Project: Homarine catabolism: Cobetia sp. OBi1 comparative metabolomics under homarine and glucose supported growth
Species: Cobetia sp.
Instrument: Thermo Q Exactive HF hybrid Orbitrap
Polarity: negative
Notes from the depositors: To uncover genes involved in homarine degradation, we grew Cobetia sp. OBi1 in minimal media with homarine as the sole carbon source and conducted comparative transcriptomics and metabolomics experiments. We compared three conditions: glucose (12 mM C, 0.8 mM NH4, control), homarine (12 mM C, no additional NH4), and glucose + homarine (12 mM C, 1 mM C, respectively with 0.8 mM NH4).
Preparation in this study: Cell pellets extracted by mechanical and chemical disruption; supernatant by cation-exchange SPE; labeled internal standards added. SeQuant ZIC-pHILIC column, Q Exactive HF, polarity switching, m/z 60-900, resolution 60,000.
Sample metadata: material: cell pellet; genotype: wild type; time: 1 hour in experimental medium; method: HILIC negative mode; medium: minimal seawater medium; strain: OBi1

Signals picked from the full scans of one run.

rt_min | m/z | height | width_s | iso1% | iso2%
0.09 | 85.998 | 5.9e7 | 3 | - | -
0.09 | 61.987 | 3.8e7 | 4 | - | -
0.09 | 101.023 | 2.5e6 | 3 | 5 | -
0.09 | 96.969 | 1.2e6 | 3 | - | -
0.09 | 87.008 | 1.1e6 | 4 | - | -
0.09 | 98.024 | 1.1e6 | 6 | - | -
0.09 | 88.003 | 8.9e5 | 4 | - | -
0.09 | 63.991 | 3.1e5 | 4 | - | -
0.10 | 80.964 | 9.5e6 | 22 | - | -
0.10 | 116.928 | 3.7e6 | 4 | - | -
0.10 | 106.040 | 3.4e6 | 3 | - | -
0.10 | 109.040 | 2.3e6 | 5 | 5 | -
0.10 | 83.024 | 1.8e6 | 4 | - | -
0.10 | 72.008 | 1.2e6 | 30 | - | -
0.10 | 85.028 | 1.1e6 | 4 | - | -
0.10 | 146.965 | 9.6e5 | 3 | - | -
0.10 | 107.035 | 9.0e5 | 4 | - | -
0.10 | 94.992 | 7.7e5 | 4 | - | -
0.10 | 132.056 | 5.3e5 | 3 | - | -
0.10 | 68.013 | 4.8e5 | 4 | - | -
0.10 | 82.960 | 4.7e5 | 22 | - | -
0.10 | 145.051 | 4.2e5 | 4 | - | -
0.10 | 82.029 | 3.6e5 | 4 | - | -
0.10 | 87.019 | 3.5e5 | 10 | - | -
0.10 | 99.019 | 3.4e5 | 4 | - | -
0.10 | 136.051 | 3.2e5 | 6 | - | -
0.10 | 100.985 | 3.1e5 | 8 | - | -
0.10 | 88.987 | 2.9e5 | 4 | - | -
0.10 | 122.035 | 2.8e5 | 4 | - | -
0.12 | 62.996 | 4.3e6 | 9 | - | -
0.12 | 115.003 | 4.0e5 | 22 | - | -
0.14 | 96.959 | 4.0e6 | 10 | - | -
0.17 | 117.018 | 9.3e5 | 20 | - | -
0.24 | 116.933 | 2.9e5 | 151 | - | -
0.24 | 201.981 | 2.8e5 | 32 | 8 | -
0.29 | 212.075 | 3.0e8 | 12 | 10 | 4
0.29 | 107.035 | 1.0e6 | 4 | - | -
0.29 | 141.000 | 9.7e5 | 11 | - | -
0.29 | 82.040 | 6.1e5 | 7 | - | -
0.29 | 93.020 | 4.8e5 | 6 | - | -
0.29 | 148.112 | 3.9e5 | 11 | - | -
0.29 | 92.049 | 3.7e5 | 21 | - | -
0.29 | 110.035 | 3.1e5 | 7 | - | -
0.30 | 156.012 | 1.7e7 | 38 | 6 | 4
0.30 | 61.995 | 9.4e6 | 37 | - | -
0.30 | 62.996 | 7.3e6 | 99 | 2 | -
0.30 | 61.987 | 6.8e6 | 9 | - | -
0.30 | 210.059 | 1.1e6 | 11 | 10 | -
0.30 | 61.001 | 6.1e5 | 5 | - | -
0.30 | 73.028 | 6.0e5 | 29 | - | -
0.30 | 205.159 | 4.9e5 | 68 | 19 | -
0.30 | 226.054 | 4.2e5 | 27 | - | -
0.30 | 96.008 | 2.9e5 | 29 | - | -
0.30 | 283.639 | 2.9e5 | 13 | - | -
0.32 | 114.935 | 6.4e5 | 150 | - | -
0.33 | 68.013 | 3.1e5 | 21 | - | -
0.39 | 112.998 | 1.0e6 | 80 | 5 | -
0.39 | 75.008 | 8.6e5 | 40 | - | -
0.39 | 128.034 | 3.8e5 | 171 | - | -
0.40 | 61.996 | 6.4e5 | 7 | - | -
0.44 | 106.040 | 9.5e6 | 4 | 5 | -
0.44 | 109.040 | 1.5e6 | 17 | - | -
0.44 | 107.035 | 1.5e6 | 4 | - | -
0.44 | 91.029 | 1.0e6 | 4 | - | -
0.44 | 132.056 | 9.1e5 | 4 | - | -
0.44 | 145.051 | 6.5e5 | 4 | - | -
0.44 | 120.056 | 6.0e5 | 8 | - | -
0.44 | 130.040 | 5.4e5 | 4 | - | -
0.44 | 92.024 | 5.2e5 | 13 | - | -
0.44 | 121.051 | 4.7e5 | 4 | - | -
0.44 | 171.067 | 4.6e5 | 4 | - | -
0.44 | 131.035 | 4.5e5 | 5 | - | -
0.44 | 133.051 | 4.2e5 | 4 | - | -
0.44 | 163.062 | 4.0e5 | 4 | - | -
0.44 | 105.045 | 4.0e5 | 4 | - | -
0.44 | 118.040 | 3.8e5 | 4 | - | -
0.44 | 148.051 | 3.7e5 | 8 | - | -
0.44 | 136.051 | 3.6e5 | 4 | - | -
0.44 | 157.051 | 3.5e5 | 4 | - | -
0.44 | 122.035 | 3.0e5 | 7 | - | -
0.44 | 147.067 | 3.0e5 | 8 | - | -
0.44 | 95.024 | 2.9e5 | 23 | - | -
0.44 | 186.078 | 2.8e5 | 4 | - | -
0.44 | 150.066 | 2.8e5 | 8 | - | -
0.44 | 123.055 | 2.8e5 | 16 | - | -
0.45 | 61.987 | 4.6e6 | 29 | - | -
0.45 | 65.013 | 5.8e5 | 21 | - | -
0.50 | 91.029 | 8.8e5 | 9 | 5 | -
0.71 | 109.040 | 1.1e6 | 30 | - | -
0.71 | 65.013 | 5.6e5 | 4 | - | -
0.71 | 145.051 | 2.8e5 | 4 | - | -
0.85 | 86.024 | 5.7e5 | 22 | - | -
0.90 | 75.008 | 4.8e5 | 6 | - | -
0.90 | 85.028 | 2.8e5 | 62 | - | -
0.92 | 255.233 | 1.5e6 | 456 | - | -
1.02 | 75.008 | 4.6e5 | 9 | - | -
1.04 | 120.056 | 2.8e5 | 20 | - | -
1.16 | 61.987 | 2.5e6 | 17 | - | -
1.21 | 106.040 | 6.2e6 | 4 | 5 | 1
1.21 | 109.040 | 1.0e6 | 7 | - | -
1.21 | 107.035 | 9.3e5 | 25 | 4 | -
1.21 | 65.013 | 7.5e5 | 4 | - | -
1.21 | 91.029 | 7.1e5 | 4 | 4 | -
1.21 | 82.040 | 5.7e5 | 6 | - | -
1.21 | 92.024 | 5.3e5 | 6 | - | -
1.21 | 132.056 | 5.1e5 | 4 | 9 | -
1.21 | 145.051 | 3.9e5 | 4 | - | -
1.21 | 76.987 | 3.1e5 | 5 | - | -
1.23 | 61.987 | 2.5e6 | 26 | - | -
1.23 | 96.959 | 6.1e5 | 21 | - | -
1.33 | 109.040 | 5.9e5 | 6 | - | -
1.41 | 109.040 | 6.6e5 | 8 | - | -
1.50 | 293.176 | 3.3e5 | 8 | 20 | -
1.52 | 199.170 | 6.8e5 | 7 | 12 | -
1.53 | 215.165 | 8.4e5 | 7 | 12 | -
1.57 | 171.138 | 2.1e6 | 7 | 11 | -
1.59 | 109.040 | 6.5e5 | 14 | - | -
1.60 | 86.024 | 3.4e5 | 123 | - | -
1.62 | 157.123 | 3.4e6 | 6 | 10 | -
1.69 | 143.107 | 2.0e6 | 7 | 8 | -
1.71 | 106.040 | 4.4e6 | 6 | 5 | -
1.71 | 107.035 | 5.9e5 | 7 | - | -
1.71 | 91.029 | 4.1e5 | 8 | - | -
1.71 | 132.056 | 3.6e5 | 7 | - | -
1.71 | 120.056 | 2.9e5 | 5 | - | -
1.80 | 129.091 | 1.1e6 | 7 | 7 | -
1.80 | 96.959 | 5.5e5 | 29 | - | -
1.81 | 242.176 | 6.0e5 | 8 | 16 | -
1.85 | 75.008 | 4.4e5 | 9 | - | -
1.87 | 207.012 | 6.0e5 | 7 | 11 | -
1.87 | 109.040 | 5.2e5 | 6 | - | -
1.88 | 112.985 | 3.0e5 | 8 | - | -
1.94 | 65.013 | 3.7e5 | 8 | - | -
2.00 | 115.075 | 4.9e6 | 6 | 6 | -
2.04 | 138.019 | 3.9e5 | 11 | 8 | -
2.06 | 109.040 | 6.2e5 | 13 | - | -
2.09 | 131.070 | 2.8e5 | 5 | - | -
2.14 | 109.040 | 8.0e5 | 4 | - | -
2.14 | 82.040 | 4.1e5 | 15 | - | -
2.14 | 93.033 | 3.9e5 | 25 | - | -
2.14 | 92.024 | 3.8e5 | 12 | - | -
2.14 | 65.013 | 3.5e5 | 12 | - | -
2.16 | 214.071 | 3.4e6 | 40 | 12 | -
2.16 | 210.059 | 4.4e5 | 18 | 13 | -
2.16 | 93.020 | 3.2e5 | 5 | - | -
2.18 | 61.987 | 3.3e6 | 60 | - | -
2.21 | 169.008 | 4.4e5 | 5 | - | -
2.21 | 98.024 | 2.8e5 | 60 | - | -
2.23 | 106.040 | 5.5e6 | 11 | 5 | 1
2.23 | 109.040 | 6.7e5 | 8 | - | -
2.23 | 107.035 | 6.7e5 | 13 | 6 | -
2.23 | 91.029 | 5.5e5 | 13 | - | -
2.23 | 75.008 | 5.4e5 | 62 | - | -
2.23 | 132.056 | 4.2e5 | 12 | 7 | -
2.25 | 237.124 | 6.6e5 | 8 | 14 | -
2.26 | 101.060 | 3.1e6 | 4 | 7 | -
2.26 | 91.021 | 2.1e6 | 4 | - | -
2.26 | 103.039 | 2.8e5 | 4 | - | -
2.28 | 209.045 | 2.0e6 | 4 | - | -
2.28 | 121.028 | 1.9e6 | 4 | 8 | -
2.28 | 357.062 | 9.7e5 | 3 | 21 | -
2.28 | 178.027 | 8.5e5 | 3 | 17 | -
2.28 | 113.035 | 4.1e5 | 10 | - | -
2.31 | 85.028 | 4.0e5 | 42 | - | -
2.36 | 172.957 | 2.3e6 | 166 | - | -
2.36 | 166.054 | 1.5e6 | 500 | - | -
2.36 | 154.947 | 6.3e5 | 164 | - | -
2.36 | 109.040 | 5.3e5 | 5 | - | -
2.36 | 87.044 | 3.8e5 | 30 | - | -
2.40 | 337.907 | 4.7e5 | 71 | - | -
2.45 | 116.928 | 5.2e5 | 22 | - | -
2.46 | 96.959 | 8.3e5 | 25 | - | -
2.52 | 111.055 | 2.8e5 | 353 | - | -
2.53 | 124.990 | 1.1e6 | 17 | 3 | 4
2.65 | 61.987 | 2.9e6 | 35 | - | -
2.72 | 124.990 | 6.4e5 | 7 | - | -
2.74 | 106.040 | 3.8e6 | 7 | - | -
2.74 | 125.035 | 1.0e6 | 34 | - | -
2.74 | 109.040 | 7.2e5 | 37 | - | -
2.74 | 132.056 | 3.6e5 | 7 | - | -
2.75 | 65.013 | 4.6e5 | 6 | - | -
2.87 | 96.976 | 7.0e5 | 170 | - | -
2.94 | 116.933 | 2.8e5 | 46 | - | -
2.97 | 114.935 | 5.8e5 | 77 | - | -
2.97 | 133.991 | 3.3e5 | 22 | - | -
2.99 | 130.063 | 3.7e5 | 20 | - | -
3.04 | 129.060 | 7.1e6 | 20 | - | -
3.18 | 128.034 | 3.4e5 | 42 | - | -
3.21 | 96.959 | 5.5e5 | 14 | - | -
3.23 | 75.008 | 5.3e5 | 7 | - | -
3.33 | 96.959 | 5.5e5 | 31 | - | -
3.36 | 106.040 | 5.6e6 | 4 | 6 | 1
3.36 | 109.040 | 8.8e5 | 6 | - | -
3.36 | 91.029 | 6.3e5 | 4 | - | -
3.36 | 82.040 | 5.9e5 | 4 | - | -
3.36 | 65.013 | 5.4e5 | 4 | - | -
3.36 | 92.024 | 4.2e5 | 4 | - | -
3.36 | 145.051 | 3.1e5 | 4 | - | -
3.48 | 107.035 | 1.0e6 | 6 | - | -
3.48 | 109.040 | 8.9e5 | 5 | - | -
3.48 | 132.056 | 5.9e5 | 4 | - | -
3.48 | 91.029 | 5.8e5 | 12 | - | -
3.48 | 92.024 | 4.1e5 | 7 | - | -
3.48 | 120.056 | 3.9e5 | 6 | - | -
3.48 | 145.051 | 3.7e5 | 6 | - | -
3.48 | 105.045 | 3.1e5 | 4 | - | -
3.48 | 121.051 | 3.1e5 | 6 | - | -
3.51 | 65.013 | 3.7e5 | 6 | - | -
3.53 | 84.950 | 3.3e5 | 4 | - | -
3.55 | 186.006 | 4.7e5 | 22 | - | -
3.58 | 82.953 | 1.1e6 | 9 | - | -
3.60 | 65.013 | 5.2e5 | 14 | - | -
3.60 | 84.950 | 4.0e5 | 10 | - | -
3.60 | 107.043 | 2.9e5 | 9 | - | -
3.67 | 87.008 | 8.7e5 | 27 | - | -
3.75 | 274.094 | 8.7e5 | 36 | 13 | 2
3.78 | 91.029 | 4.4e5 | 15 | - | -
3.84 | 61.987 | 2.3e6 | 8 | - | -
3.84 | 111.019 | 9.0e5 | 17 | 4 | -
3.85 | 96.959 | 4.6e5 | 10 | - | -
4.01 | 116.928 | 3.9e5 | 15 | - | -
4.09 | 114.935 | 5.6e5 | 25 | - | -
4.13 | 106.040 | 5.7e6 | 8 | 6 | -
4.13 | 109.040 | 8.7e5 | 15 | - | -
4.13 | 91.029 | 6.3e5 | 16 | - | -
4.13 | 65.013 | 5.6e5 | 6 | - | -
4.13 | 92.024 | 4.9e5 | 7 | - | -
4.13 | 145.051 | 2.8e5 | 10 | - | -
4.24 | 82.040 | 5.1e5 | 6 | - | -
4.26 | 300.871 | 6.8e5 | 22 | - | -
4.28 | 112.998 | 4.2e5 | 19 | - | -
4.29 | 61.001 | 4.5e5 | 35 | - | -
4.33 | 126.904 | 6.7e7 | 19 | - | -
4.33 | 188.905 | 2.0e6 | 18 | - | -
4.33 | 312.871 | 4.5e5 | 14 | - | -
4.34 | 316.739 | 1.1e6 | 28 | - | -
4.34 | 498.836 | 4.9e5 | 11 | - | -
4.36 | 107.035 | 1.0e6 | 8 | - | -
4.36 | 109.040 | 7.9e5 | 9 | - | -
4.36 | 65.013 | 4.3e5 | 5 | - | -
4.36 | 145.051 | 3.4e5 | 6 | - | -
4.37 | 106.040 | 5.0e6 | 7 | 5 | -
4.37 | 96.959 | 6.2e5 | 20 | - | -
4.37 | 132.056 | 4.6e5 | 5 | - | -
4.37 | 380.715 | 2.9e5 | 12 | - | -
4.37 | 120.056 | 2.8e5 | 7 | - | -
4.39 | 61.987 | 1.2e7 | 22 | - | -
4.39 | 318.738 | 5.3e5 | 27 | - | -
4.41 | 248.973 | 1.0e7 | 476 | - | -
4.41 | 114.935 | 4.8e5 | 7 | - | -
4.41 | 215.838 | 3.9e5 | 34 | - | -
4.41 | 256.237 | 2.8e5 | 436 | - | -
4.46 | 443.644 | 4.4e5 | 29 | - | -
4.51 | 283.265 | 1.0e6 | 415 | - | -
4.52 | 394.002 | 6.3e5 | 22 | 11 | -
4.52 | 96.959 | 5.9e5 | 19 | - | -
4.52 | 112.998 | 3.8e5 | 8 | - | -
4.54 | 128.034 | 3.2e5 | 142 | - | -
4.57 | 114.935 | 5.4e5 | 14 | - | -
4.59 | 180.094 | 4.9e5 | 36 | 11 | -
4.62 | 65.013 | 3.8e5 | 4 | - | -
4.64 | 134.046 | 1.1e7 | 33 | - | -
4.64 | 179.087 | 3.2e6 | 38 | - | -
4.64 | 139.032 | 1.7e6 | 29 | 6 | -
4.64 | 266.090 | 6.6e5 | 28 | 14 | -
4.69 | 135.050 | 5.9e5 | 32 | - | -
4.69 | 104.042 | 3.4e5 | 44 | - | -
4.72 | 114.935 | 5.3e5 | 8 | - | -
4.72 | 329.086 | 4.0e5 | 25 | - | -
4.80 | 116.928 | 3.5e5 | 43 | - | -
4.92 | 164.071 | 1.5e6 | 27 | 10 | -
4.92 | 89.023 | 3.5e5 | 14 | - | -
4.93 | 96.959 | 5.3e5 | 16 | - | -
4.93 | 114.935 | 5.1e5 | 18 | - | -
4.97 | 107.035 | 6.9e5 | 12 | - | -
4.97 | 132.056 | 3.6e5 | 12 | - | -
4.98 | 103.039 | 6.8e6 | 46 | - | -
5.07 | 172.957 | 1.4e6 | 36 | - | -
5.07 | 116.928 | 3.6e5 | 10 | - | -
5.08 | 154.947 | 4.8e5 | 34 | - | -
5.10 | 65.013 | 4.1e5 | 4 | - | -
5.11 | 106.040 | 4.2e6 | 4 | 5 | -
5.11 | 109.040 | 7.5e5 | 18 | - | -
5.11 | 132.056 | 4.0e5 | 4 | - | -
5.13 | 61.987 | 2.6e6 | 6 | - | -
5.13 | 114.935 | 4.9e5 | 6 | - | -
5.13 | 112.998 | 3.7e5 | 46 | - | -
5.19 | 61.987 | 2.4e6 | 10 | - | -
5.24 | 160.061 | 1.1e6 | 47 | - | -
5.28 | 107.035 | 7.4e5 | 5 | - | -
5.28 | 91.029 | 5.7e5 | 5 | - | -
5.28 | 65.013 | 5.4e5 | 4 | - | -
5.28 | 82.040 | 4.7e5 | 5 | - | -
5.28 | 92.024 | 3.8e5 | 4 | - | -
5.28 | 132.056 | 3.7e5 | 18 | - | -
5.28 | 145.051 | 2.8e5 | 5 | - | -
5.31 | 114.935 | 5.5e5 | 13 | - | -
5.31 | 96.959 | 4.4e5 | 23 | - | -
5.33 | 126.904 | 3.1e5 | 10 | - | -
5.36 | 89.023 | 4.0e5 | 43 | - | -
5.40 | 61.987 | 2.0e6 | 15 | - | -
5.43 | 109.040 | 6.7e5 | 5 | - | -
5.45 | 106.040 | 4.7e6 | 10 | 5 | -
5.45 | 83.024 | 8.9e5 | 14 | 3 | -
5.45 | 65.013 | 5.2e5 | 4 | - | -
5.45 | 82.040 | 3.9e5 | 5 | - | -
5.48 | 122.024 | 4.9e5 | 50 | 8 | -
5.48 | 96.959 | 4.8e5 | 10 | - | -
5.52 | 112.998 | 3.4e5 | 117 | - | -
5.55 | 110.060 | 4.2e5 | 12 | - | -
5.64 | 110.060 | 5.2e5 | 14 | 7 | -
5.66 | 136.040 | 1.8e7 | 30 | 8 | -
5.66 | 92.049 | 1.1e6 | 33 | - | -
5.66 | 198.040 | 4.6e5 | 23 | - | -
5.66 | 177.066 | 3.9e5 | 29 | - | -
5.67 | 229.098 | 9.7e5 | 24 | 15 | -
5.67 | 139.058 | 4.0e5 | 29 | 12 | -
5.77 | 96.959 | 6.6e5 | 20 | - | -
5.83 | 126.904 | 3.2e5 | 4 | - | -
5.93 | 114.935 | 7.3e5 | 37 | - | -
5.93 | 116.933 | 3.5e5 | 61 | - | -
5.95 | 111.019 | 2.1e6 | 31 | 5 | -
5.96 | 243.062 | 2.0e6 | 30 | - | -
6.02 | 96.959 | 4.7e5 | 14 | - | -
6.04 | 159.077 | 3.4e5 | 54 | - | -
6.10 | 61.987 | 1.8e6 | 32 | - | -
6.10 | 114.935 | 6.7e5 | 8 | 4 | -
6.10 | 75.008 | 4.3e5 | 18 | - | -
6.10 | 306.058 | 4.0e5 | 16 | 9 | -
6.19 | 135.030 | 3.3e5 | 8 | - | -
6.21 | 116.928 | 3.5e5 | 46 | - | -
6.24 | 83.024 | 9.9e5 | 32 | - | -
6.24 | 92.024 | 3.2e5 | 12 | - | -
6.24 | 65.013 | 3.2e5 | 5 | - | -
6.31 | 114.935 | 5.8e5 | 5 | - | -
6.34 | 106.040 | 3.1e6 | 7 | 5 | -
6.34 | 132.056 | 3.0e5 | 7 | - | -
6.37 | 114.935 | 5.9e5 | 5 | - | -
6.44 | 114.935 | 5.8e5 | 10 | - | -
6.45 | 135.030 | 6.6e5 | 23 | - | -
6.48 | 61.987 | 1.7e6 | 17 | - | -
6.60 | 126.997 | 1.4e6 | 40 | - | -
6.66 | 114.935 | 5.1e5 | 32 | - | -
6.71 | 130.086 | 3.2e5 | 42 | - | -
6.72 | 128.034 | 1.3e6 | 50 | 6 | -
6.74 | 61.987 | 2.0e6 | 9 | - | -
6.84 | 337.907 | 3.9e5 | 106 | - | -
6.89 | 76.969 | 1.3e6 | 480 | - | -
6.91 | 95.979 | 1.2e6 | 498 | - | -
6.91 | 96.976 | 8.4e5 | 342 | - | -
6.96 | 106.040 | 3.5e6 | 11 | 5 | 1
6.96 | 109.040 | 6.3e5 | 21 | - | -
6.96 | 107.035 | 6.3e5 | 11 | 5 | -
6.96 | 96.959 | 5.0e5 | 250 | - | -
6.96 | 91.029 | 4.6e5 | 11 | - | -
7.00 | 61.987 | 2.1e6 | 18 | - | -
7.02 | 151.062 | 3.1e5 | 24 | - | -
7.04 | 94.980 | 2.2e7 | 510 | - | -
7.10 | 116.928 | 4.0e5 | 36 | - | -
7.12 | 232.925 | 3.5e5 | 46 | - | -
7.15 | 172.957 | 3.0e6 | 70 | - | -
7.17 | 173.957 | 3.0e5 | 68 | - | -
7.17 | 130.086 | 2.8e5 | 10 | - | -
7.19 | 154.947 | 9.0e5 | 70 | - | -
7.20 | 80.916 | 6.1e5 | 4 | - | -
7.20 | 116.928 | 3.8e5 | 22 | - | -
7.44 | 75.008 | 4.7e5 | 106 | - | -
7.51 | 132.056 | 3.1e5 | 7 | - | -
7.62 | 61.001 | 2.9e5 | 16 | - | -
7.64 | 218.896 | 2.8e5 | 42 | - | -
7.71 | 80.916 | 2.5e7 | 44 | - | -
7.71 | 78.918 | 2.1e7 | 44 | - | -
7.71 | 61.987 | 1.4e6 | 7 | - | -
7.71 | 182.825 | 4.5e5 | 53 | - | -
7.71 | 356.876 | 3.0e5 | 37 | - | -
7.71 | 358.874 | 2.9e5 | 37 | - | -
7.72 | 140.918 | 3.2e6 | 50 | 1 | 104
7.74 | 178.844 | 2.8e5 | 31 | - | -
7.79 | 303.682 | 5.9e5 | 54 | - | -
7.86 | 252.884 | 1.8e6 | 75 | - | -
7.86 | 169.849 | 4.0e5 | 58 | - | -
7.86 | 114.935 | 3.8e5 | 9 | - | -
7.91 | 61.987 | 1.5e6 | 13 | - | -
7.91 | 305.680 | 3.4e5 | 55 | - | -
7.93 | 301.684 | 5.1e5 | 53 | - | -
7.95 | 114.935 | 3.6e5 | 7 | - | -
7.97 | 61.997 | 3.2e5 | 4 | - | -
8.06 | 61.987 | 2.2e6 | 4 | - | -
8.07 | 210.059 | 3.5e5 | 16 | - | -
8.07 | 215.074 | 3.3e5 | 26 | - | -
8.07 | 93.019 | 3.2e5 | 3 | - | -
8.11 | 254.882 | 1.9e6 | 74 | - | -
8.11 | 330.862 | 4.3e5 | 69 | - | -
8.11 | 128.034 | 3.7e5 | 13 | - | -
8.13 | 112.998 | 4.0e5 | 138 | - | -
8.14 | 106.040 | 3.3e6 | 8 | 5 | -
8.14 | 107.035 | 8.0e5 | 8 | - | -
8.14 | 109.040 | 6.7e5 | 17 | 5 | -
8.14 | 132.056 | 4.4e5 | 8 | - | -
8.14 | 91.029 | 4.0e5 | 12 | - | -
